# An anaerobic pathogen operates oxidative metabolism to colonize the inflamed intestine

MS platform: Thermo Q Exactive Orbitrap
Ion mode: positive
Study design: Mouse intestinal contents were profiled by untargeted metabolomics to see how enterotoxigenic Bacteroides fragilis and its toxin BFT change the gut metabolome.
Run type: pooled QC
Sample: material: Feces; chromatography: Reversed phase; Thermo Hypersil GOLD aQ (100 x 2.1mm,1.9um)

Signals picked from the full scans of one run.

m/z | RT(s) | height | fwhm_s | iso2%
300.2018 | 328 | 1.6e6 | 2 | -
433.2295 | 328 | 7.8e5 | 3 | -
307.6973 | 329 | 2.9e6 | 3 | -
118.0862 | 329 | 1.9e6 | 4 | -
614.3873 | 329 | 1.5e6 | 3 | 5
349.1507 | 330 | 1.4e6 | 3 | -
344.2055 | 330 | 9.3e5 | 3 | -
337.1618 | 330 | 7.8e5 | 3 | 15
293.6998 | 332 | 8.9e5 | 2 | -
210.1126 | 333 | 9.0e5 | 3 | -
208.0606 | 333 | 1.2e6 | 3 | -
288.1078 | 333 | 9.3e5 | 4 | -
118.0862 | 334 | 1.8e6 | 1 | -
396.1403 | 334 | 1.3e6 | 3 | -
351.2189 | 334 | 1.4e6 | 2 | -
505.7854 | 335 | 1.8e6 | 3 | -
389.2394 | 335 | 9.2e5 | 3 | -
488.7279 | 336 | 7.7e6 | 3 | -
265.1548 | 336 | 3.2e6 | 3 | -
285.1081 | 338 | 1.6e6 | 3 | -
190.0499 | 339 | 8.6e5 | 1 | -
365.1377 | 339 | 1.0e6 | 3 | 6
286.1397 | 340 | 1.4e6 | 3 | -
302.5032 | 340 | 9.2e5 | 2 | -
453.2510 | 340 | 7.9e5 | 2 | -
536.2932 | 340 | 3.8e6 | 3 | -
439.2550 | 341 | 1.3e6 | 2 | -
295.1288 | 341 | 3.9e6 | 3 | -
118.0862 | 341 | 2.1e6 | 7 | -
190.0499 | 341 | 4.4e6 | 3 | -
163.0583 | 341 | 1.8e6 | 2 | -
83.0609 | 341 | 8.4e5 | 42 | -
246.0163 | 341 | 8.0e5 | 3 | -
231.0457 | 341 | 1.4e6 | 3 | -
118.0861 | 342 | 2.0e6 | 1 | -
263.1423 | 342 | 1.3e6 | 3 | -
378.1294 | 344 | 8.5e5 | 3 | -
181.0496 | 344 | 2.2e6 | 2 | -
203.0316 | 344 | 8.1e5 | 3 | -
198.0762 | 344 | 1.4e6 | 3 | -
130.1591 | 345 | 2.5e6 | 2 | -
85.0846 | 349 | 9.9e5 | 2 | -
254.1023 | 350 | 1.5e6 | 3 | -
247.1078 | 350 | 1.7e6 | 4 | -
310.1471 | 350 | 6.0e6 | 4 | 4
263.1027 | 351 | 8.4e5 | 3 | -
245.1860 | 352 | 7.6e6 | 3 | 1
341.6978 | 354 | 1.1e6 | 3 | -
469.2406 | 354 | 7.8e5 | 3 | -
448.2191 | 354 | 2.0e6 | 3 | 4
222.0762 | 354 | 1.1e6 | 3 | -
147.0441 | 354 | 9.5e5 | 3 | -
570.3247 | 355 | 9.8e5 | 3 | 6
118.0862 | 355 | 1.8e6 | 11 | -
316.2231 | 357 | 1.1e6 | 3 | -
422.7572 | 359 | 1.5e6 | 3 | -
586.2892 | 359 | 1.3e6 | 3 | -
433.7220 | 359 | 9.6e5 | 3 | -
391.1951 | 359 | 1.1e6 | 3 | -
467.2502 | 359 | 1.4e6 | 3 | 7
504.7353 | 360 | 1.1e6 | 9 | -
295.1654 | 361 | 1.7e6 | 3 | -
396.1402 | 361 | 9.7e5 | 6 | -
215.0817 | 362 | 1.8e6 | 5 | -
360.2128 | 362 | 1.2e6 | 3 | -
118.0862 | 363 | 1.7e6 | 9 | -
398.2399 | 363 | 5.6e6 | 3 | -
217.0973 | 365 | 1.6e6 | 3 | -
383.1812 | 366 | 1.2e6 | 3 | -
409.2156 | 366 | 1.6e6 | 3 | 5
118.0862 | 366 | 1.7e6 | 1 | -
118.0862 | 367 | 1.7e6 | 2 | -
263.1425 | 368 | 1.2e6 | 3 | 5
118.0862 | 369 | 1.7e6 | 1 | -
320.1242 | 370 | 3.8e6 | 3 | 1
344.2280 | 370 | 9.4e5 | 3 | -
349.1507 | 370 | 7.8e5 | 3 | 4
483.2452 | 371 | 8.5e5 | 5 | 3
252.1232 | 371 | 8.9e5 | 3 | -
565.1766 | 372 | 1.9e6 | 2 | 6
587.1586 | 373 | 1.6e6 | 2 | 6
263.1028 | 373 | 9.2e5 | 3 | -
348.8783 | 373 | 8.6e5 | 3 | -
433.1343 | 374 | 2.3e6 | 3 | 3
455.1161 | 374 | 1.5e6 | 3 | 3
302.2075 | 374 | 1.2e6 | 3 | -
318.2025 | 374 | 8.0e5 | 3 | -
572.3117 | 376 | 8.9e5 | 3 | -
265.1548 | 377 | 3.0e6 | 3 | -
393.1518 | 377 | 1.7e6 | 3 | -
359.2290 | 378 | 1.6e6 | 3 | -
118.0862 | 378 | 1.8e6 | 3 | -
474.2602 | 380 | 1.0e6 | 3 | 6
289.1395 | 380 | 1.3e6 | 3 | -
362.2173 | 380 | 8.5e5 | 3 | 10
671.3598 | 382 | 1.6e6 | 3 | -
373.2446 | 382 | 1.0e6 | 3 | -
245.1861 | 382 | 3.0e6 | 3 | -
510.2542 | 382 | 9.6e5 | 3 | -
118.0862 | 383 | 1.7e6 | 4 | -
320.1242 | 383 | 1.3e6 | 3 | -
418.7061 | 384 | 1.5e6 | 3 | -
118.0862 | 384 | 1.7e6 | 3 | -
511.7632 | 385 | 1.0e6 | 3 | -
231.1129 | 386 | 9.8e5 | 3 | -
118.0862 | 388 | 1.7e6 | 3 | -
493.2809 | 388 | 1.6e6 | 3 | 5
227.1279 | 388 | 2.8e6 | 3 | -
324.1111 | 388 | 1.1e6 | 3 | 6
244.1544 | 388 | 1.0e6 | 3 | -
309.6946 | 388 | 7.8e5 | 2 | -
118.0862 | 390 | 1.7e6 | 2 | -
451.2530 | 391 | 9.8e5 | 2 | -
345.2133 | 391 | 8.4e5 | 3 | -
318.2023 | 391 | 1.3e6 | 5 | -
288.1918 | 391 | 1.2e6 | 3 | -
253.6579 | 392 | 3.9e6 | 3 | -
118.0862 | 392 | 1.8e6 | 5 | -
506.3088 | 392 | 2.1e6 | 3 | 3
332.2179 | 392 | 9.2e5 | 3 | -
319.2015 | 392 | 8.5e5 | 3 | -
360.2128 | 393 | 1.6e6 | 3 | -
363.7289 | 394 | 9.7e5 | 4 | -
499.3279 | 395 | 1.2e6 | 3 | -
229.0973 | 396 | 3.7e6 | 3 | -
266.1751 | 396 | 8.7e5 | 3 | -
245.1861 | 397 | 4.8e6 | 3 | 1
311.6815 | 397 | 1.1e6 | 3 | -
426.4835 | 398 | 1.7e6 | 3 | -
426.7345 | 398 | 1.7e6 | 3 | -
568.3091 | 398 | 1.4e6 | 3 | -
515.3190 | 398 | 2.8e6 | 3 | 3
289.1394 | 398 | 7.2e6 | 3 | 1
252.0867 | 399 | 1.3e6 | 3 | -
565.1553 | 399 | 1.3e6 | 3 | 7
378.7072 | 399 | 1.2e6 | 5 | -
346.1761 | 399 | 1.0e6 | 3 | -
339.1550 | 400 | 1.4e6 | 3 | -
288.1917 | 400 | 1.2e6 | 3 | -
765.3706 | 400 | 6.6e6 | 2 | -
118.0862 | 400 | 1.9e6 | 3 | -
581.3407 | 401 | 7.9e5 | 3 | -
271.1728 | 401 | 3.1e6 | 3 | -
302.2074 | 401 | 2.4e6 | 3 | -
672.8595 | 401 | 8.5e5 | 3 | -
541.3386 | 402 | 7.7e6 | 3 | 6
248.1143 | 402 | 2.0e6 | 3 | -
283.1077 | 403 | 2.6e6 | 3 | -
118.0861 | 403 | 2.0e6 | 2 | -
516.1949 | 403 | 1.7e6 | 3 | -
269.0898 | 403 | 2.3e6 | 4 | 5
515.1908 | 404 | 7.9e6 | 3 | -
365.1741 | 404 | 7.4e6 | 3 | 5
387.1559 | 404 | 3.5e6 | 3 | 5
229.0975 | 404 | 2.7e6 | 3 | 4
235.1111 | 404 | 2.3e6 | 3 | 6
492.2025 | 404 | 9.5e5 | 3 | -
246.1018 | 405 | 2.9e6 | 2 | -
514.1846 | 405 | 9.1e5 | 3 | -
387.2601 | 405 | 9.0e5 | 3 | -
344.7068 | 406 | 8.0e5 | 3 | -
388.2541 | 406 | 9.0e5 | 3 | -
225.1122 | 406 | 7.8e5 | 3 | -
118.0862 | 407 | 1.7e6 | 1 | -
234.1490 | 409 | 1.4e6 | 3 | -
269.1747 | 410 | 3.9e6 | 3 | 1
346.1972 | 410 | 1.1e6 | 3 | -
211.1329 | 412 | 9.5e5 | 2 | -
193.1225 | 413 | 9.4e5 | 3 | -
305.1359 | 415 | 1.5e6 | 3 | -
282.1700 | 415 | 1.9e6 | 3 | -
247.1329 | 415 | 9.8e5 | 3 | -
344.8698 | 415 | 8.3e5 | 2 | -
315.1662 | 416 | 2.3e6 | 3 | -
83.0609 | 416 | 8.7e5 | 25 | -
643.8205 | 417 | 1.3e6 | 2 | -
328.2231 | 417 | 1.2e6 | 3 | -
118.0862 | 417 | 2.0e6 | 3 | -
587.1374 | 417 | 1.1e6 | 3 | 5
321.1480 | 419 | 1.3e6 | 3 | 5
111.1168 | 421 | 3.3e6 | 3 | -
501.7769 | 421 | 9.3e5 | 2 | -
579.3173 | 422 | 8.7e5 | 2 | -
458.2649 | 422 | 7.8e6 | 3 | 4
346.1972 | 422 | 1.3e6 | 3 | -
565.1553 | 423 | 3.1e6 | 4 | -
631.3661 | 423 | 2.1e6 | 2 | 6
270.1650 | 423 | 2.0e6 | 3 | -
118.0862 | 423 | 1.8e6 | 6 | -
369.1656 | 424 | 3.7e6 | 3 | 2
663.3804 | 425 | 1.0e6 | 2 | -
245.1861 | 426 | 5.0e6 | 3 | 1
118.0862 | 427 | 1.7e6 | 2 | -
444.2818 | 427 | 8.4e5 | 3 | -
378.1296 | 427 | 8.4e5 | 3 | -
685.3754 | 428 | 8.2e5 | 3 | -
193.1225 | 429 | 1.9e6 | 2 | -
211.1329 | 430 | 2.9e6 | 3 | -
146.0601 | 430 | 1.6e6 | 1 | -
246.1701 | 430 | 1.7e6 | 3 | -
209.1537 | 430 | 9.1e5 | 3 | -
538.2859 | 431 | 1.6e6 | 3 | 5
409.7239 | 431 | 1.6e6 | 3 | -
207.1380 | 431 | 8.1e5 | 1 | -
118.0862 | 432 | 1.9e6 | 2 | -
248.1142 | 432 | 1.3e6 | 3 | 5
207.1380 | 432 | 1.3e6 | 2 | -
387.2011 | 432 | 1.3e6 | 3 | 5
214.0474 | 432 | 5.4e6 | 4 | 1
565.1551 | 432 | 3.4e6 | 3 | -
495.7718 | 432 | 2.3e6 | 2 | -
174.0550 | 432 | 2.2e6 | 2 | -
435.2580 | 433 | 2.3e6 | 3 | -
405.1055 | 433 | 8.0e5 | 3 | -
431.0972 | 434 | 4.7e6 | 3 | 4
460.7452 | 434 | 9.0e5 | 3 | -
118.0861 | 434 | 1.8e6 | 5 | -
394.7424 | 434 | 7.9e5 | 6 | -
330.2385 | 434 | 1.3e6 | 3 | -
279.1703 | 436 | 1.8e6 | 3 | -
587.1372 | 437 | 8.2e5 | 5 | -
118.0862 | 439 | 1.7e6 | 2 | -
417.1179 | 439 | 1.7e6 | 3 | 3
83.0609 | 439 | 8.2e5 | 8 | -
118.0862 | 441 | 1.8e6 | 2 | -
460.2766 | 442 | 1.3e6 | 3 | -
209.1173 | 443 | 2.4e6 | 9 | -
227.1278 | 443 | 1.1e6 | 3 | -
382.1496 | 444 | 1.1e6 | 3 | -
458.2649 | 444 | 7.9e5 | 4 | -
440.8210 | 445 | 9.5e5 | 3 | -
316.1213 | 445 | 1.1e6 | 3 | 6
550.7744 | 445 | 8.7e5 | 4 | -
320.7232 | 446 | 7.9e5 | 3 | -
118.0861 | 446 | 1.9e6 | 2 | -
241.1070 | 446 | 1.2e6 | 3 | -
258.1336 | 446 | 8.9e5 | 3 | -
247.1442 | 447 | 2.4e6 | 9 | -
461.1077 | 447 | 1.2e6 | 3 | 5
83.0609 | 447 | 8.0e5 | 4 | -
338.1708 | 448 | 1.4e6 | 3 | -
85.0846 | 448 | 8.6e5 | 3 | -
349.1505 | 448 | 1.6e6 | 3 | -
365.7159 | 448 | 8.7e5 | 2 | -
597.1449 | 449 | 8.5e5 | 3 | 8
207.0652 | 449 | 8.0e5 | 3 | -
118.0861 | 449 | 1.9e6 | 3 | -
565.1552 | 449 | 1.4e6 | 3 | 8
614.1715 | 449 | 8.1e5 | 3 | 8
244.1544 | 449 | 7.9e5 | 3 | -
249.1097 | 450 | 1.5e6 | 3 | -
417.2350 | 452 | 2.7e6 | 2 | -
425.7665 | 453 | 1.2e6 | 2 | -
462.2597 | 455 | 9.6e5 | 4 | -
439.1839 | 455 | 4.5e6 | 3 | -
118.0862 | 457 | 2.0e6 | 8 | -
258.2065 | 457 | 2.0e6 | 3 | -
410.2272 | 457 | 9.7e5 | 3 | -
400.7714 | 459 | 9.6e5 | 2 | -
428.2744 | 459 | 9.2e5 | 2 | -
279.1704 | 460 | 2.0e6 | 3 | -
702.3308 | 460 | 1.2e6 | 3 | -
330.2388 | 460 | 1.2e6 | 3 | -
352.4531 | 462 | 9.3e5 | 3 | -
469.6019 | 462 | 2.1e6 | 3 | -
703.8989 | 462 | 1.2e6 | 3 | -
118.0862 | 463 | 1.8e6 | 2 | -
83.0609 | 465 | 9.5e5 | 10 | -
221.6388 | 465 | 3.1e6 | 3 | -
476.3068 | 466 | 7.8e5 | 3 | -
83.0609 | 467 | 8.7e5 | 16 | -
354.2080 | 468 | 8.7e5 | 3 | -
565.1555 | 469 | 1.8e6 | 3 | -
118.0862 | 469 | 1.8e6 | 2 | -
272.1129 | 470 | 1.1e6 | 3 | -
356.2055 | 470 | 1.2e6 | 3 | -
252.0868 | 471 | 1.6e6 | 3 | -
118.0862 | 471 | 1.8e6 | 2 | -
577.2338 | 472 | 2.1e6 | 3 | 8
555.2519 | 473 | 3.3e6 | 3 | 7
437.2651 | 473 | 1.6e6 | 2 | -
118.0862 | 474 | 1.8e6 | 4 | -
413.1742 | 475 | 1.1e6 | 3 | 4
349.1506 | 475 | 9.1e5 | 3 | -
118.0862 | 476 | 1.9e6 | 2 | -
321.2173 | 477 | 8.3e5 | 3 | -
559.3088 | 478 | 7.8e5 | 3 | -
438.7506 | 479 | 2.6e6 | 3 | -
481.1615 | 481 | 1.3e6 | 3 | 5
459.1794 | 481 | 2.6e6 | 3 | 5
316.2230 | 481 | 1.2e6 | 3 | -
645.3816 | 482 | 3.7e6 | 3 | 7
297.1445 | 482 | 3.2e6 | 3 | -
319.1263 | 482 | 1.4e6 | 3 | -
667.3635 | 482 | 9.1e5 | 3 | 6
472.2806 | 482 | 8.9e5 | 3 | -
83.0608 | 482 | 9.3e5 | 3 | -
479.7820 | 483 | 2.0e6 | 2 | -
548.3241 | 483 | 4.1e6 | 3 | -
586.3194 | 486 | 1.4e6 | 3 | -
302.2074 | 487 | 2.1e6 | 3 | -
279.1703 | 487 | 1.8e6 | 3 | -
581.3128 | 488 | 2.7e6 | 3 | -
118.0862 | 489 | 1.9e6 | 12 | -
442.2702 | 489 | 8.2e5 | 4 | -
118.0862 | 491 | 1.7e6 | 2 | -
118.0862 | 493 | 1.8e6 | 3 | -
365.1708 | 493 | 8.1e5 | 3 | -
279.1704 | 494 | 9.7e5 | 3 | -
338.7233 | 494 | 9.5e5 | 3 | -
226.1438 | 495 | 1.4e6 | 3 | -
118.0862 | 496 | 1.8e6 | 4 | -
416.2501 | 496 | 1.3e6 | 2 | -
438.2388 | 496 | 1.3e6 | 6 | -
222.0762 | 497 | 1.1e6 | 3 | -
83.0609 | 498 | 8.6e5 | 11 | -
162.0550 | 500 | 8.5e5 | 2 | -
83.0609 | 501 | 9.0e5 | 3 | -
565.6030 | 501 | 8.4e5 | 3 | -
162.0550 | 501 | 8.7e5 | 2 | -
83.0609 | 502 | 9.8e5 | 1 | -
697.8164 | 502 | 8.2e5 | 5 | -
292.2019 | 503 | 9.5e5 | 3 | -
147.0441 | 503 | 1.0e6 | 3 | -
332.2179 | 503 | 1.8e6 | 3 | -
491.7368 | 505 | 8.3e5 | 2 | -
271.0601 | 505 | 2.0e6 | 3 | -
455.9752 | 506 | 6.8e6 | 3 | -
456.4765 | 506 | 1.4e6 | 3 | -
455.7245 | 506 | 5.8e6 | 3 | -
444.7505 | 506 | 8.9e5 | 3 | -
323.1601 | 506 | 8.8e5 | 3 | -
607.2970 | 506 | 5.4e6 | 3 | -
910.4414 | 506 | 1.3e6 | 3 | -
585.3299 | 507 | 1.2e6 | 2 | -
344.2543 | 508 | 8.0e5 | 3 | -
318.1812 | 509 | 7.9e5 | 3 | -
439.1864 | 509 | 9.4e5 | 3 | -
83.0609 | 509 | 9.6e5 | 12 | -
427.1665 | 510 | 7.8e5 | 3 | 37
118.0862 | 510 | 2.2e6 | 7 | -
423.1890 | 510 | 2.7e6 | 3 | 4
441.1821 | 510 | 2.3e6 | 3 | 37
695.4086 | 510 | 9.7e5 | 2 | 8
446.2650 | 510 | 9.6e5 | 3 | -
316.2231 | 510 | 8.7e5 | 3 | -
235.1078 | 511 | 2.4e6 | 3 | -
348.2079 | 511 | 2.2e6 | 2 | -
302.2074 | 511 | 1.3e6 | 3 | -
291.0976 | 515 | 2.5e6 | 3 | -
118.0862 | 515 | 1.9e6 | 3 | -
380.2180 | 515 | 8.4e5 | 3 | -
403.2552 | 517 | 2.3e6 | 3 | 2
468.2495 | 518 | 3.2e6 | 3 | 5
520.2808 | 518 | 1.3e6 | 3 | 6
397.1793 | 519 | 1.1e6 | 4 | -
118.0862 | 520 | 1.8e6 | 2 | -
521.1486 | 521 | 1.9e6 | 3 | 32
361.2157 | 524 | 2.4e6 | 3 | -
453.2343 | 524 | 1.1e6 | 3 | 4
599.8564 | 525 | 6.2e6 | 3 | -
118.0862 | 525 | 2.0e6 | 8 | -
433.1129 | 526 | 9.7e5 | 3 | 3
83.0608 | 526 | 9.2e5 | 2 | -
447.0922 | 528 | 5.9e6 | 3 | 4
224.0376 | 528 | 1.4e6 | 3 | -
427.1664 | 528 | 1.1e6 | 3 | 38
344.2543 | 528 | 8.3e5 | 3 | -
232.0969 | 529 | 1.7e6 | 4 | -
515.2575 | 530 | 5.0e6 | 3 | -
83.0609 | 530 | 9.4e5 | 3 | -
83.0609 | 533 | 8.5e5 | 2 | -
599.3399 | 536 | 1.2e6 | 3 | 4
118.0862 | 538 | 1.9e6 | 5 | -
182.1905 | 538 | 8.6e5 | 2 | -
83.0609 | 538 | 9.8e5 | 5 | -
503.1184 | 539 | 1.3e6 | 3 | 6
83.0609 | 539 | 8.6e5 | 3 | -
427.5726 | 541 | 7.8e5 | 3 | -
640.8551 | 542 | 8.2e5 | 3 | -
510.6157 | 544 | 1.3e6 | 5 | -
255.0651 | 546 | 6.5e6 | 3 | 1
335.0218 | 546 | 5.7e6 | 3 | 4
118.0862 | 546 | 2.0e6 | 8 | -
639.3236 | 546 | 1.5e6 | 16 | -
472.7693 | 546 | 2.7e6 | 4 | -
83.0609 | 546 | 8.7e5 | 2 | -
473.2708 | 547 | 1.4e6 | 4 | -
239.1390 | 548 | 3.1e6 | 3 | 2
232.0969 | 548 | 2.7e6 | 3 | -
83.0609 | 548 | 9.9e5 | 6 | -
163.1329 | 550 | 8.7e5 | 3 | -
443.1614 | 551 | 9.5e5 | 3 | 34
118.0862 | 554 | 2.0e6 | 4 | -
163.1329 | 554 | 1.7e6 | 2 | -
118.0862 | 555 | 1.9e6 | 3 | -
285.0758 | 557 | 1.3e6 | 3 | -
163.1330 | 557 | 1.8e6 | 3 | -
714.3458 | 558 | 7.9e5 | 3 | 8
83.0609 | 558 | 9.1e5 | 9 | -
